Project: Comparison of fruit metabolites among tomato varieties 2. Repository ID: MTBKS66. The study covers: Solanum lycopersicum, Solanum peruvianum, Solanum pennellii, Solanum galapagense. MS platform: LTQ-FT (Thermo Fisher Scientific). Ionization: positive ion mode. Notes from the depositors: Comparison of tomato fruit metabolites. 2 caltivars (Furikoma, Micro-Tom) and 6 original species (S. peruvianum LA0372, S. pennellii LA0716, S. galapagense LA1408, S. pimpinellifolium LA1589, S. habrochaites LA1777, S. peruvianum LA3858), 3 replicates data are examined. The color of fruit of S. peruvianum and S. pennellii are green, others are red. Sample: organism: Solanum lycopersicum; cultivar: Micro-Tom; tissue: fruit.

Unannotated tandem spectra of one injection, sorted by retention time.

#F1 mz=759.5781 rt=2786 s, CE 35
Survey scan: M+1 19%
421.9009 / 16
478.4464 / 96
479.4673 / 24
496.3884 / 75
497.3251 / 30
502.3083 / 100
503.4901 / 48
519.3177 / 31
535.4790 / 16
575.6138 / 30
576.4288 / 19
596.6044 / 71
608.4277 / 22
741.6022 / 19

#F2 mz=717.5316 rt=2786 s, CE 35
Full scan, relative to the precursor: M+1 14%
576.3311 / 100

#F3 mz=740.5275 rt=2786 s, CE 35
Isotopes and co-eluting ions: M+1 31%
599.4136 / 100

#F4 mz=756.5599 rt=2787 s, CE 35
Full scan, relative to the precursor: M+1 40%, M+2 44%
455.0219 / 37
476.3482 / 45
478.5072 / 77
496.4942 / 26
500.4660 / 100
502.4857 / 21
575.5258 / 53
594.1620 / 29
606.3777 / 26
628.5060 / 22
667.6968 / 26
711.2576 / 100
713.3277 / 51
741.3480 / 31

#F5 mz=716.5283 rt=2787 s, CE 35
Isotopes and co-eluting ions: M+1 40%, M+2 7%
575.4076 / 100

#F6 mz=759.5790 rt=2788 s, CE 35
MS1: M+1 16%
316.9900 / 10
403.2358 / 27
455.2863 / 21
478.2338 / 17
479.0600 / 22
496.3245 / 47
502.3277 / 100
503.7372 / 66
520.3702 / 33
521.6100 / 6
575.6953 / 11
618.3085 / 6
625.1411 / 10
741.5314 / 38

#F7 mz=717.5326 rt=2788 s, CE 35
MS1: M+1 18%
575.6110 / 16
576.4254 / 100

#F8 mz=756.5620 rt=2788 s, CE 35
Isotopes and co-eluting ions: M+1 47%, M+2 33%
478.3370 / 26
496.3156 / 51
500.2317 / 44
573.4052 / 25
575.3751 / 100
600.7244 / 16
605.7680 / 18
607.0065 / 69
628.1901 / 25
639.6310 / 17
711.3065 / 28
712.9946 / 15
734.7426 / 19
740.3051 / 22

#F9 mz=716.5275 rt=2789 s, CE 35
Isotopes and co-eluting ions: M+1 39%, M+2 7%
575.4698 / 100

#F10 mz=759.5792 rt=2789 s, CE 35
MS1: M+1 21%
478.4742 / 31
479.2256 / 10
496.2678 / 100
497.3106 / 33
502.3383 / 40
503.3390 / 35
520.3970 / 10
575.9872 / 38
599.8056 / 11
664.3049 / 24
699.4088 / 16
718.8262 / 15
737.7599 / 35
741.4178 / 18

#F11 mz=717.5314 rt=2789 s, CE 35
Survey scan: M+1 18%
575.9943 / 49
576.6058 / 100

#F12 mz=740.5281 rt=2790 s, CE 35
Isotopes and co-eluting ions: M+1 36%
599.3828 / 100

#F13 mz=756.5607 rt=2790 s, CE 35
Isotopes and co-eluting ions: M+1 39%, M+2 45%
341.9196 / 22
496.4533 / 60
500.4471 / 53
502.3215 / 23
575.3854 / 51
576.6484 / 21
598.7399 / 23
606.9260 / 100
615.2526 / 28
671.6076 / 33
711.2861 / 52
735.2127 / 60
740.3076 / 35
741.4824 / 28

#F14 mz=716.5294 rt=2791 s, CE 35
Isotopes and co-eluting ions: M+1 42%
575.3863 / 100

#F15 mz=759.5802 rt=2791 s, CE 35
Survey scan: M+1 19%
443.2241 / 6
478.3107 / 32
479.4171 / 14
496.0823 / 28
497.3247 / 78
502.4126 / 100
503.4330 / 92
504.1425 / 6
519.5801 / 6
521.3348 / 9
575.4683 / 15
596.9828 / 5
609.5838 / 5
661.6641 / 82

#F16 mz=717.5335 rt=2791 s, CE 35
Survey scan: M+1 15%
575.9207 / 36
576.5493 / 100

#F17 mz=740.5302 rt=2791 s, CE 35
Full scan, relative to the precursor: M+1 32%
599.3948 / 100

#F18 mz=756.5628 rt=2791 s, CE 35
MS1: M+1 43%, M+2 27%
478.3976 / 91
496.3665 / 72
500.2957 / 71
518.7118 / 25
573.4933 / 56
575.4225 / 32
606.7490 / 31
628.0091 / 58
667.6430 / 51
711.3505 / 94
712.3361 / 100
734.8602 / 40
738.3484 / 24
740.7675 / 37

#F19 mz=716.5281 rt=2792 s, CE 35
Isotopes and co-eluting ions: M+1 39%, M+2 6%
575.4188 / 100

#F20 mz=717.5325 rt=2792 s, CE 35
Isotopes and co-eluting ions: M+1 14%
576.3765 / 100

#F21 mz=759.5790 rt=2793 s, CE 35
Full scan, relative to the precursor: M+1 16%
478.4016 / 16
481.8025 / 15
491.2412 / 13
495.8679 / 14
496.5370 / 52
497.4446 / 22
502.4195 / 100
503.3825 / 23
573.3584 / 8
576.2992 / 7
599.4288 / 20
629.2822 / 21
663.6743 / 19
734.8495 / 9

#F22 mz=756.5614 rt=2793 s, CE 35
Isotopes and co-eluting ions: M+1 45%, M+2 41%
425.3746 / 48
472.1021 / 31
478.3018 / 100
496.4833 / 57
502.1796 / 33
575.3952 / 47
600.9801 / 35
605.6631 / 45
606.7984 / 34
615.4260 / 61
616.3593 / 33
711.3170 / 27
734.5035 / 83
738.7667 / 28

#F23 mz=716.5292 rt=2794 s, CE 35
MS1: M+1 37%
575.4361 / 100

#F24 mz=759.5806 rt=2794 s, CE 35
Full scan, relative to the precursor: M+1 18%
342.0573 / 19
348.0035 / 21
478.4662 / 41
496.3235 / 55
497.4968 / 20
502.4001 / 100
503.1860 / 67
503.9733 / 13
519.2364 / 35
520.3832 / 19
575.3013 / 13
579.5377 / 13
679.5562 / 13
741.4033 / 28

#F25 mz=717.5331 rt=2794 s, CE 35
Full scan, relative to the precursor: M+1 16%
576.3484 / 100

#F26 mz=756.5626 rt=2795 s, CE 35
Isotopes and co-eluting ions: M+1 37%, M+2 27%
431.2911 / 17
434.0699 / 24
478.3376 / 80
496.4106 / 78
500.4749 / 100
565.2780 / 21
575.5048 / 29
594.8245 / 77
606.6121 / 26
628.6007 / 66
680.5004 / 15
727.2960 / 17
734.8097 / 81
740.2450 / 21

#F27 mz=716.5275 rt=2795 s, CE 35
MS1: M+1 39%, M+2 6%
575.4389 / 100

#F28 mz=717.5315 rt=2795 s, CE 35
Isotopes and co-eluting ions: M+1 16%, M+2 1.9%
576.3182 / 100

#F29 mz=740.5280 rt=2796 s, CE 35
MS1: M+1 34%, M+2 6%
599.4087 / 100

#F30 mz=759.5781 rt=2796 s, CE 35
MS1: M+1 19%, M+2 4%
477.3834 / 15
478.5634 / 79
479.4061 / 27
496.3793 / 100
497.4186 / 71
502.5560 / 16
503.5957 / 53
519.0856 / 23
520.3661 / 76
576.4997 / 87
596.2227 / 28
647.3669 / 22
715.6373 / 18
733.5243 / 29

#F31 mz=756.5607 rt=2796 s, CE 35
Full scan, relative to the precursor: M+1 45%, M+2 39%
478.0788 / 26
496.4488 / 90
500.3933 / 100
502.2858 / 27
541.7487 / 26
575.7546 / 50
585.7375 / 23
594.6061 / 45
606.1526 / 22
606.7863 / 66
614.4777 / 36
616.0461 / 25
711.5392 / 43
734.6346 / 32

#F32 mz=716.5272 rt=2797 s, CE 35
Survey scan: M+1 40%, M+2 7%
575.4283 / 100

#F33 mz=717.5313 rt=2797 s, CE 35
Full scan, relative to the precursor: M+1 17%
575.5821 / 14
576.4308 / 100

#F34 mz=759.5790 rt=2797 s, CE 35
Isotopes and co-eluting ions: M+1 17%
478.4545 / 10
479.4635 / 8
481.4861 / 7
496.3470 / 100
497.4280 / 25
502.4050 / 47
503.4838 / 43
519.4352 / 9
520.3486 / 33
575.8198 / 8
601.9511 / 15
618.9715 / 16
630.7380 / 13
632.0936 / 9

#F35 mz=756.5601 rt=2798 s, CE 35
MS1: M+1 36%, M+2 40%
441.2672 / 8
447.4011 / 14
471.3108 / 8
478.4792 / 35
488.4015 / 22
496.3624 / 100
500.4348 / 49
518.3333 / 17
575.6885 / 41
576.5984 / 20
606.8253 / 54
711.5000 / 15
734.9225 / 20
738.7153 / 8

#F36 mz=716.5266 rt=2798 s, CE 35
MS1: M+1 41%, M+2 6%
575.4457 / 100

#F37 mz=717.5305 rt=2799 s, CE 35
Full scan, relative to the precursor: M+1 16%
575.7381 / 24
576.4445 / 100

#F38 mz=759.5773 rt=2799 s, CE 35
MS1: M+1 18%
478.3400 / 57
479.2142 / 32
496.2648 / 81
497.5355 / 51
502.2688 / 92
503.4963 / 60
576.6806 / 35
599.5134 / 26
604.7703 / 22
624.0604 / 21
696.9963 / 100
704.7449 / 54
714.5195 / 26
715.3868 / 19

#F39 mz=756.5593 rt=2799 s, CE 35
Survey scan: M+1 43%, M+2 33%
478.3744 / 100
496.4042 / 33
499.1392 / 12
500.3495 / 47
502.2571 / 13
575.5214 / 25
576.5250 / 33
579.2775 / 13
606.8676 / 28
615.5771 / 20
711.4373 / 29
712.4463 / 12
713.3671 / 16
738.6732 / 14

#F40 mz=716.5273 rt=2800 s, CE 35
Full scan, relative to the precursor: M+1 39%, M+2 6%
575.5425 / 100

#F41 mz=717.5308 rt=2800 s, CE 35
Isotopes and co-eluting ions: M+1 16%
576.3970 / 100

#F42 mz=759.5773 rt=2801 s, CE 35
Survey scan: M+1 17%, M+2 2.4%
379.0609 / 26
496.1268 / 73
496.8774 / 20
502.3010 / 100
503.4017 / 71
515.0463 / 24
551.1948 / 16
576.5015 / 71
597.7093 / 48
638.3068 / 68
713.2370 / 34
723.7617 / 22
737.8953 / 60
740.9863 / 24

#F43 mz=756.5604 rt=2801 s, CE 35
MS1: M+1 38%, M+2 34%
455.1280 / 14
478.2596 / 57
496.3489 / 51
500.4960 / 64
502.2317 / 34
573.3837 / 25
575.6062 / 100
594.7783 / 20
606.9095 / 38
615.4588 / 19
707.9249 / 12
711.3420 / 78
713.4827 / 12
739.2996 / 24

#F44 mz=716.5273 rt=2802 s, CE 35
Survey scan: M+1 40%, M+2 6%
575.4592 / 100

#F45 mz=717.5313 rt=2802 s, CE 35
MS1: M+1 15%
575.6861 / 14
576.4794 / 100

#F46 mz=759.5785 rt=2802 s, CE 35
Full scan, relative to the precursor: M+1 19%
478.4004 / 76
495.6636 / 39
496.8894 / 92
502.3265 / 39
503.5506 / 70
520.0050 / 22
576.6244 / 100
599.4597 / 29
628.1469 / 24
629.1929 / 36
639.3729 / 21
715.4182 / 22
724.7943 / 22
741.3490 / 41

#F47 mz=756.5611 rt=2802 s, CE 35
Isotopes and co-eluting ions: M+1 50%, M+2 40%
473.3859 / 34
478.2279 / 100
496.3421 / 41
500.3011 / 92
554.0484 / 36
573.3500 / 51
575.4413 / 30
594.6270 / 46
615.7936 / 40
628.3832 / 25
711.3416 / 49
716.0948 / 32
734.3375 / 26
734.9539 / 30

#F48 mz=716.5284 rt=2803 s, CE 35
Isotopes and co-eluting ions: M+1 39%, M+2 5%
575.4583 / 100

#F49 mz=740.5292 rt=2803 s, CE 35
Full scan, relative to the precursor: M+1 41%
599.4316 / 100

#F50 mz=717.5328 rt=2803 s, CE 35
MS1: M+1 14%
576.3790 / 100

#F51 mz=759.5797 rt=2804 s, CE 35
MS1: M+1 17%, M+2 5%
422.2716 / 10
435.1762 / 17
481.3263 / 16
496.1995 / 8
497.6879 / 51
502.5082 / 100
503.2900 / 70
520.3440 / 8
575.6912 / 30
618.4716 / 18
661.4896 / 13
710.2535 / 17
740.4088 / 8
741.2265 / 17

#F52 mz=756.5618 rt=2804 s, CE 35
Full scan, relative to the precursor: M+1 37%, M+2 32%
478.4341 / 100
482.0075 / 23
496.3731 / 46
500.4139 / 20
573.2342 / 50
577.6472 / 21
594.5414 / 39
606.0976 / 84
606.7993 / 50
711.5807 / 73
712.8649 / 57
729.6086 / 23
734.5320 / 60
735.6556 / 29

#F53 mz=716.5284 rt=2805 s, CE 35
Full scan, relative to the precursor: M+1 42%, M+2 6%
575.4175 / 100

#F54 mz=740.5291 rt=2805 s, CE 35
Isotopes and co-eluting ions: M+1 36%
599.3817 / 100

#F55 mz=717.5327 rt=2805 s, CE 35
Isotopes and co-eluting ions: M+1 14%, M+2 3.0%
575.6456 / 16
576.4354 / 100

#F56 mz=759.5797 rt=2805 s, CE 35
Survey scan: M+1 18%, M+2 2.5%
422.1996 / 12
455.4224 / 12
478.1754 / 19
479.1454 / 50
496.5974 / 100
497.3293 / 34
502.5973 / 82
503.4777 / 33
520.3055 / 28
597.6017 / 27
599.1100 / 14
604.1719 / 11
684.6541 / 13
697.4147 / 12

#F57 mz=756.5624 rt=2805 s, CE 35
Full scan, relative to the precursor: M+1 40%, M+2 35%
478.3677 / 72
496.5229 / 45
500.3261 / 83
502.4622 / 31
575.3576 / 100
594.7415 / 34
607.0273 / 46
615.1176 / 88
616.0403 / 80
628.3985 / 71
716.3679 / 32
734.9971 / 86
738.4859 / 34
739.9044 / 34

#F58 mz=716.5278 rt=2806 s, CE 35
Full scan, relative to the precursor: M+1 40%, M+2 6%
575.4243 / 100

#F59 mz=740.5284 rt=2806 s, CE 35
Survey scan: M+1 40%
599.4087 / 100

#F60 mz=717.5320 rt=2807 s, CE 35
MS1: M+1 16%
575.7471 / 22
576.4605 / 100

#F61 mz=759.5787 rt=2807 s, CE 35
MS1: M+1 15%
460.9577 / 24
478.5774 / 100
496.4340 / 97
497.3025 / 45
502.5170 / 45
503.5619 / 45
519.1550 / 18
520.0732 / 19
576.3887 / 45
599.4019 / 33
617.6464 / 33
621.8185 / 40
660.5682 / 21
738.7361 / 17

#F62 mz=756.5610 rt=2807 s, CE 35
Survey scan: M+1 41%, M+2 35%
319.0395 / 24
390.8160 / 28
478.5453 / 63
496.2457 / 38
500.3033 / 75
502.5479 / 17
573.2200 / 20
575.4013 / 62
601.2921 / 24
615.1664 / 17
658.3572 / 26
711.4370 / 100
713.4409 / 24
735.2321 / 31

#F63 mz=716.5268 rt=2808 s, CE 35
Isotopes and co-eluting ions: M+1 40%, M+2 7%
575.4564 / 100

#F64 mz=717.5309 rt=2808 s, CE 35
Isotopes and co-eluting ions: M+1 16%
575.6773 / 18
576.4645 / 100

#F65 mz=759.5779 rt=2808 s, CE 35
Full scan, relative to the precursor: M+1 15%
478.4084 / 47
479.4882 / 28
496.3163 / 100
497.3528 / 27
498.2946 / 28
502.2017 / 44
503.3303 / 24
545.2576 / 28
576.2145 / 41
599.6398 / 16
639.7245 / 17
709.1010 / 16
715.4573 / 20
741.5441 / 32

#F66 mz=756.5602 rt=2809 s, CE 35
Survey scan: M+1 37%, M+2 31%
455.1555 / 39
472.2824 / 53
478.3094 / 100
496.4261 / 61
500.3851 / 78
527.8043 / 26
575.6335 / 49
576.9703 / 28
577.5986 / 21
606.6417 / 63
614.1093 / 32
615.4160 / 32
711.5046 / 26
734.9233 / 66

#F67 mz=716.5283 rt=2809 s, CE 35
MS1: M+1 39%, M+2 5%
575.5009 / 100

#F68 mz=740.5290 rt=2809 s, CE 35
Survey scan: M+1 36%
599.3726 / 100

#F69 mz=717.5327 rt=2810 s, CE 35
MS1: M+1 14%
576.3707 / 100

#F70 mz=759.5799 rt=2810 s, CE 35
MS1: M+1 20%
423.1987 / 18
478.3865 / 50
496.5627 / 76
497.2917 / 85
502.3594 / 100
503.4308 / 38
519.5879 / 30
521.0331 / 18
595.3337 / 22
597.5883 / 28
599.4124 / 25
619.6957 / 21
679.8282 / 23
716.8608 / 29

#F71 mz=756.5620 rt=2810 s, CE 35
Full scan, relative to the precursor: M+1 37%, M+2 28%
283.1627 / 31
478.2139 / 100
496.3046 / 75
500.3028 / 96
526.4185 / 29
554.4206 / 46
595.0711 / 25
615.5657 / 39
628.2955 / 58
711.3376 / 25
712.3201 / 53
727.1897 / 29
735.1912 / 26
738.5016 / 29

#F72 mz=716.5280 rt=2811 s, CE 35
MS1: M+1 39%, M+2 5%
575.3951 / 100

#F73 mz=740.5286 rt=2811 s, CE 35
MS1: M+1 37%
599.3983 / 100

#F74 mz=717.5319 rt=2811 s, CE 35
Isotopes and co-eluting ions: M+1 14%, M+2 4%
575.6883 / 19
576.4783 / 100

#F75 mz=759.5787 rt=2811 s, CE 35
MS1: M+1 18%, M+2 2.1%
378.6691 / 11
478.2855 / 16
479.4544 / 30
496.1257 / 35
497.3969 / 83
502.4344 / 100
503.4697 / 76
519.3760 / 15
520.2137 / 15
575.9702 / 43
587.6080 / 18
599.4817 / 31
641.2172 / 15
659.3432 / 8

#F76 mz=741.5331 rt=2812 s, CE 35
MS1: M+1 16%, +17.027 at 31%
599.5702 / 16
600.4257 / 100

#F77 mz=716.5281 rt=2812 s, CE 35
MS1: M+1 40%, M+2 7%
575.4570 / 100

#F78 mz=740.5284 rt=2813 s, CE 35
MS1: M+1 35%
599.3876 / 100

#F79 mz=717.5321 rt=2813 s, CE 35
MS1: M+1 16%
575.5446 / 15
576.4828 / 100

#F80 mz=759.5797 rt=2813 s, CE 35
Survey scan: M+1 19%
478.5095 / 27
479.4190 / 63
496.0433 / 18
496.7095 / 18
502.4614 / 100
503.3599 / 27
544.9256 / 26
574.9421 / 22
575.8284 / 25
599.6592 / 29
618.4534 / 28
622.3467 / 18
738.2213 / 31
739.2676 / 41

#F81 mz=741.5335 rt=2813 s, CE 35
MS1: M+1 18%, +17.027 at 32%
599.5018 / 11
600.4545 / 100

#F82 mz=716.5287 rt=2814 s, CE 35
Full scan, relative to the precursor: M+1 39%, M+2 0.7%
575.3909 / 100

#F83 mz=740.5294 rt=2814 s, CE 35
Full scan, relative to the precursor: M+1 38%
599.3762 / 100

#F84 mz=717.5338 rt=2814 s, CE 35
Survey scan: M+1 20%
576.3261 / 100

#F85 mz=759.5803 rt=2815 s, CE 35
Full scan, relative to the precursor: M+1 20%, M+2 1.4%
337.2995 / 15
443.2263 / 14
469.8143 / 14
478.1511 / 47
479.2844 / 28
481.0850 / 17
496.4938 / 76
497.4600 / 31
502.4225 / 100
503.5391 / 54
520.3981 / 19
596.1592 / 19
734.2101 / 25
749.6312 / 21

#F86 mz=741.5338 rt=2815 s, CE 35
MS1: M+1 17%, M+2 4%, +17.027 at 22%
600.3427 / 100

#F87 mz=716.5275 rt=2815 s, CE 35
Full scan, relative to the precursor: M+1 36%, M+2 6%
575.4306 / 100

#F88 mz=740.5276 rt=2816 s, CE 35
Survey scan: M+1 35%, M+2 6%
599.4261 / 100

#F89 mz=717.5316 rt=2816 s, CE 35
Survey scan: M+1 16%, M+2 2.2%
575.6399 / 14
576.4351 / 100

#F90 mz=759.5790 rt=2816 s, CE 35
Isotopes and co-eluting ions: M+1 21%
382.9808 / 7
429.1143 / 12
455.1494 / 9
478.3716 / 11
480.1230 / 9
496.5225 / 100
497.3495 / 40
502.3868 / 49
503.3860 / 65
520.3036 / 13
535.2674 / 17
576.3123 / 21
677.8089 / 8
741.4600 / 13

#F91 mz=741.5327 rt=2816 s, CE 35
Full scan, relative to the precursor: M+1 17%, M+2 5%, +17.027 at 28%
599.5349 / 24
600.4269 / 100
